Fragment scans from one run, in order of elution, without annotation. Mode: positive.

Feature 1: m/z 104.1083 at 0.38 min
58.0664 68
59.0737 8
60.0821 85
104.1051 100

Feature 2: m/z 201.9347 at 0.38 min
102.0886 1
104.1050 3
142.9935 1
185.1497 1
201.9326 100

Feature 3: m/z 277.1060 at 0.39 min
112.8957 43
136.9400 3
277.1040 100

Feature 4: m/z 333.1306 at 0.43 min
136.9401 100
234.9175 66
333.1320 75

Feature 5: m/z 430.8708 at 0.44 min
136.9405 77
234.9162 100
251.0308 4
285.1132 3
298.1146 4
299.1194 5
312.1247 3
313.1333 7
327.1509 11
328.1512 30
329.1572 6
332.8947 92
341.1678 4
342.1672 18
343.1695 5
372.1394 3
387.1702 3
400.1720 4
401.1803 10
402.1857 7
414.1922 4
415.1934 5
428.8552 4
430.8734 26

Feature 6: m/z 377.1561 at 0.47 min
112.8953 4
114.8931 5
136.9403 7
136.9764 3
176.8743 1
180.9651 1
256.9617 1
277.1116 1
278.8996 2
278.9544 5
279.0539 1
279.0995 3
279.1370 1
292.8709 1
292.8812 1
294.8698 4
294.9282 19
295.0945 1
295.1517 1
295.1818 1
316.8376 1
317.0625 1
317.1701 1
332.9312 2
360.1269 1
360.2228 1
377.1570 100

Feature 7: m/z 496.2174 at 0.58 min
398.2402 12
414.2151 100
496.2203 11

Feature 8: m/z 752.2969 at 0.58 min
366.1156 8
376.2589 100
377.2625 90
425.1348 2
752.2945 3

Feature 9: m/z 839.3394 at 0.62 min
425.1366 30
453.1679 100
463.3656 24
464.3678 30
839.3370 22

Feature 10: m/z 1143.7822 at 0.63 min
376.2591 46
393.2866 90
751.5085 28
768.5379 100
1143.7988 36

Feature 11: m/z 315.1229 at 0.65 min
105.0326 14
147.0802 2
149.0594 100
157.0687 3
187.1133 12
199.1153 3
213.1307 2
280.2440 2
298.2614 2
315.1259 13

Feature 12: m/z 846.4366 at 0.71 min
119.0847 8
281.1409 5
415.2112 100
432.2378 65
460.4118 12
661.6142 16
829.4565 3
846.4477 46

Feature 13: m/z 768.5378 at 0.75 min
376.2603 100
393.2867 64
751.5155 11
768.5397 31

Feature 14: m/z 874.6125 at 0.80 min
460.4126 100
689.6408 14
874.6129 60

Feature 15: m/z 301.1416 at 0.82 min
58.0680 18
59.0706 3
123.1146 1
139.0741 1
140.1428 15
141.1468 5
180.9770 1
208.1742 1
209.1511 6
210.1529 3
235.1656 5
236.1690 3
240.2304 8
260.1748 1
261.1847 1
262.1894 2
263.7339 1
264.2325 5
264.7355 1
275.1949 3
276.1998 2
277.1950 1
284.1764 1
301.1400 100

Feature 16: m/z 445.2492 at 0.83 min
59.0624 95
98.9833 11
202.9563 10
208.9503 9
230.2358 5
300.2734 8
318.9311 6
322.9222 4
333.0919 6
385.1911 4
396.2642 9
427.2069 14
428.8971 100

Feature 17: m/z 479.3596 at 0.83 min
88.1124 13
102.1326 1
104.1068 1
165.0894 1
300.2891 2
307.1681 1
308.1893 1
341.1801 1
374.2627 2
392.2560 3
397.2257 1
397.2623 1
447.2092 1
462.2046 1
479.3590 100

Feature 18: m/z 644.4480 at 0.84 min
230.2471 100
365.1296 4
366.1248 2
459.2839 4
587.3048 3
627.4765 5

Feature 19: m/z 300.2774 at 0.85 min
58.0680 22
123.1178 1
139.0717 1
140.1433 22
153.0914 1
171.1251 1
179.1015 1
209.1504 8
235.1664 9
259.1684 1
261.1836 3
263.7336 8
264.2292 1
265.2162 1
275.1982 4
283.1478 1
283.1808 1
283.2295 2
291.7667 1
300.2783 100

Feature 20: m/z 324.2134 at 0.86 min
59.0619 11
84.0866 14
149.0238 95
156.1413 10
163.1098 13
203.1368 12
205.0884 51
207.1435 15
222.1204 12
223.1129 25
230.2486 78
231.1741 12
241.9804 13
261.2194 17
264.1429 13
278.1576 10
279.1607 100
279.1986 39
282.1811 10
288.3000 10
289.1790 14
289.2134 45
306.2534 40
307.1652 14
307.2015 23
307.2176 13
307.2482 41
307.2713 11

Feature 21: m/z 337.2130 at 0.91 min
59.0627 100
141.0590 3
149.0521 5
179.1407 3
256.2073 4
279.0952 11
319.1817 2

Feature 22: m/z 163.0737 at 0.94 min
51.0253 8
51.0345 3
55.0184 4
58.9835 3
77.0407 67
102.9677 5
105.0336 94
105.0636 6
107.0488 49
107.0727 6
115.0597 8
134.0902 4
135.0792 22
163.0764 100

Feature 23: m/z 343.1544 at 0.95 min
59.0625 2
77.0390 2
105.0329 24
148.1251 4
163.0761 100
173.0908 2
194.1587 5
201.1265 9
202.1173 2
284.1543 2
286.2652 2
301.1391 5
302.1434 21
308.2632 11
325.2934 3
326.1674 22
326.1952 3
326.2258 2
326.2895 3
343.1554 18

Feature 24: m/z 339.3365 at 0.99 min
58.0669 3
59.0619 4
69.0742 5
98.9745 5
121.0645 4
140.1415 9
149.0562 6
149.0947 13
157.0937 5
158.9959 5
161.0953 12
187.1516 3
189.1319 5
205.1513 5
217.1155 6
219.0124 11
239.1418 4
256.9608 26
268.1977 3
278.9534 5
278.9748 5
279.2411 5
289.2156 6
307.2198 10
321.2356 16
321.2640 8
322.2456 8
339.3366 100

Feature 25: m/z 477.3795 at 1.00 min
59.0594 1
60.0857 1
102.1293 18
199.1093 1
336.2708 1
363.3135 8
376.2622 2
376.2857 2
380.3346 2
417.0808 2
460.2271 2
460.2552 2
460.2907 1
477.3811 100

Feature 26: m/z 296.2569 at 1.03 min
121.0275 3
149.0227 100
205.0844 19
279.1567 22
296.2555 34

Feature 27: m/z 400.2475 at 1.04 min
88.1123 100
233.1134 3
239.1261 3
264.2643 4
272.2695 3
274.2791 2
318.1071 6
347.2898 4
365.2798 3
365.3100 10
382.2914 7
383.3113 4
400.2507 97

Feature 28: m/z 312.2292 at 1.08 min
91.0521 3
98.9855 6
99.0385 2
121.0888 2
137.0622 2
139.1093 1
149.0194 9
149.1343 1
150.0621 2
151.1091 1
173.1311 2
183.1493 2
193.1245 3
208.0708 2
253.2114 2
259.2090 5
267.1730 6
267.1838 3
270.1304 2
271.1591 2
277.2171 9
284.1613 3
294.2354 2
294.2783 6
295.1925 9
295.2055 3
295.2304 9
312.2312 100

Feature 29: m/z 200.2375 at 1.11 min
54.9892 7
57.0736 3
71.9528 3
98.9756 100
140.0022 20
158.9968 10
159.0325 12
200.2373 60

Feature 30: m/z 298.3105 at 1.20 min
55.0573 1
57.0715 1
58.0671 1
67.0546 1
69.0691 1
81.0713 1
149.0227 2
150.0268 3
151.0254 2
151.0348 1
158.1877 1
186.2278 1
196.9166 1
205.0826 1
207.0909 1
242.1343 1
245.2281 1
250.2560 2
256.9628 4
262.2591 1
263.2168 1
263.2345 1
270.2865 1
280.1690 1
280.2621 16
281.1644 3
281.2460 4
298.3090 100

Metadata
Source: Mus musculus
This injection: treatment: high-fat diet; strain: C57BL/6; time: 24 weeks of age; material: dorsal root ganglia
Title: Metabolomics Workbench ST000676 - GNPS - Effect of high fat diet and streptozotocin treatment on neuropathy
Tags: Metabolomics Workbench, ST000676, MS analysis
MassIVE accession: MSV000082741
